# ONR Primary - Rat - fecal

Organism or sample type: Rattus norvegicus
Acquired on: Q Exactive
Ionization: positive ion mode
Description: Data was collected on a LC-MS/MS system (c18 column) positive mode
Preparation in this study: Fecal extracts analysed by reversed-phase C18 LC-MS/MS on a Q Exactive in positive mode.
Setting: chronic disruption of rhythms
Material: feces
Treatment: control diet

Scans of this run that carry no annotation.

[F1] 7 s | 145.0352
Large (>10%): 84.9598	102.9701	121.9663	122.0193. Small (<10%): 126.9555.

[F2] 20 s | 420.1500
Large (>10%): 258.0947	420.1477. Small (<10%): 84.0807	244.0785	245.0831	246.0841.

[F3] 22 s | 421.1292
Large (>10%): 258.0937	421.1308. Small (<10%): 246.0825	382.4053	409.4498.

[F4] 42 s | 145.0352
Large (>10%): 84.9598	121.9664	122.0192. Small (<10%): 86.0967	97.0075	102.9704	120.9809.

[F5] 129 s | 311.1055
Large (>10%): 197.0896	211.0531	311.1057.

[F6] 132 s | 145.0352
Large (>10%): 84.9599	121.9661	122.0193. Small (<10%): 97.0076	102.9703.

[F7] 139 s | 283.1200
Large (>10%): 89.0598	283.1160. Small (<10%): 55.0546	70.0656	97.0654	97.1026	101.0598	128.0715	167.0704	254.7613.

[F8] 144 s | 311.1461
Large (>10%): 84.0810	265.1576	311.1437. Small (<10%): 65.0471	107.0151	107.0497	123.0917	124.1149	152.0016	182.0811	200.1733	231.1823	280.8753.

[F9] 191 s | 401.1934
Large (>10%): 401.1916. Small (<10%): 86.0967	109.1011	109.9368	197.1327	383.2186.

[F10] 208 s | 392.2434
Large (>10%): 100.0394	119.0857	145.1014	171.1169	195.1165	225.1642	227.1788	251.1795	252.1827	253.1949	268.2065	269.1882	286.2168	297.1843	310.2162	312.2324	314.2110	328.2269	332.2223	346.2371	356.2223	374.2350.

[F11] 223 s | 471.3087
Large (>10%): 345.1439	471.3130. Small (<10%): 69.0703	81.0705	83.0859	93.0697	107.0849	119.0854	160.0017	180.1018	193.1022	269.0754	347.1602.

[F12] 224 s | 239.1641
Large (>10%): 81.0702	95.0855	97.0649	99.0805	109.1013	113.0597	119.0857	125.0596	127.1119	133.1014	137.0960	155.1068	161.1327	179.1432	193.1588	221.1538	239.1611. Small (<10%): 69.0703	71.0858	105.0697	197.1533	203.1431.

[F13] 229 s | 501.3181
Large (>10%): 180.1023	501.3237. Small (<10%): 60.0106	81.0701	121.0657	139.8745	213.1647	483.2676.

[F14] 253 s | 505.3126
Large (>10%): 93.0702	505.3073. Small (<10%): 53.9089	120.9047	121.1013	129.0706	143.0858	153.9637.

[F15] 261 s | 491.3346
Large (>10%): 491.3361. Small (<10%): 81.0704	82.9453	91.9144	98.0013	123.1167	151.0760	199.1486	209.1322	240.0349	268.8457	279.3111	437.3113.

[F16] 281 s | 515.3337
Large (>10%): 497.2885. Small (<10%): 197.0977	239.0426.

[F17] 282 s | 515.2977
Large (>10%): 497.2886	515.2938. Small (<10%): 65.9772	132.9044	132.9909	179.1837	213.9382	403.0523.

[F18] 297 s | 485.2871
Large (>10%): 485.2834. Small (<10%): 66.9101	81.0701	88.0382	91.9095	93.0698	93.9723	95.0855	97.0494	107.0858	112.1122	119.0858	127.1691	203.2469	297.1843	369.3384	467.2755.

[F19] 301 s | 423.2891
Large (>10%): 67.0546	81.0700	93.0701	95.0857	105.0699	107.0855	109.1012	123.1172	135.0818	143.0852	149.0961	157.1011	159.1170	163.1118	173.1320	185.1323	197.1318	219.0514	245.0925	249.1643	401.8143	405.2781.

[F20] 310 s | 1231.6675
Large (>10%): 224.0599	331.1331	349.1438	367.1545. Small (<10%): 350.1471	456.2143	510.2289.

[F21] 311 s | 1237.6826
Large (>10%): 148.0732	202.0839	212.0661	224.0660	315.1675	327.1671	337.1497	349.1497. Small (<10%): 316.1726	338.1539	619.3453	641.3291.

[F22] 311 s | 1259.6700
Large (>10%): 212.0655	224.0658	337.1505. Small (<10%): 74.0267	119.8971	140.0336	143.0634	232.1531	315.1665	543.8461	758.4445.

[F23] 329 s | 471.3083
Large (>10%): 55.9683	67.0548	69.0702	81.0704	95.0858	109.1013	111.0803	121.1020	129.0912	133.1011	135.1172	149.1334	175.1490	187.1498	267.0276	309.7817.

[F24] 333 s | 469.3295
Large (>10%): 81.0704	109.1014	149.0963	469.3357. Small (<10%): 61.9841	95.0858	105.0704	110.9555	313.9257	401.1662	422.7693	429.2296.

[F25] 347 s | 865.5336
Large (>10%): 80.9482	82.9452	473.2404. Small (<10%): 110.0374	315.7857	437.2654	694.7462	736.4246.

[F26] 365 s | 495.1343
Large (>10%): 359.1599	360.1619	423.3271. Small (<10%): 109.1010	201.1277	225.1649	236.9018.

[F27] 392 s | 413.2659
Large (>10%): 413.2608. Small (<10%): 57.0705	69.0703	81.0702	83.0859	91.9114	95.0860	107.0860	109.1016	150.9165	156.9240	159.1165	173.0958	201.1293	203.1068	259.1696.

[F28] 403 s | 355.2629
Large (>10%): 159.1171	355.2612. Small (<10%): 76.0922	81.0703	95.0857	97.1012	105.0702	107.0856	109.1014	121.1011	133.1012	133.1522	135.1171	145.1017	147.1168	175.1471	199.1474	213.1638	230.0298	337.0974	337.2529	340.8393.

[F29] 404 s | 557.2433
Large (>10%): 89.0602	90.9766	421.2690	489.2574. Small (<10%): 93.0172	274.8477	283.1302	511.2140.

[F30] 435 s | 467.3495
Large (>10%): 262.9231	467.3548. Small (<10%): 67.9980	80.9112	91.9132	96.0166	173.9088	258.8823.
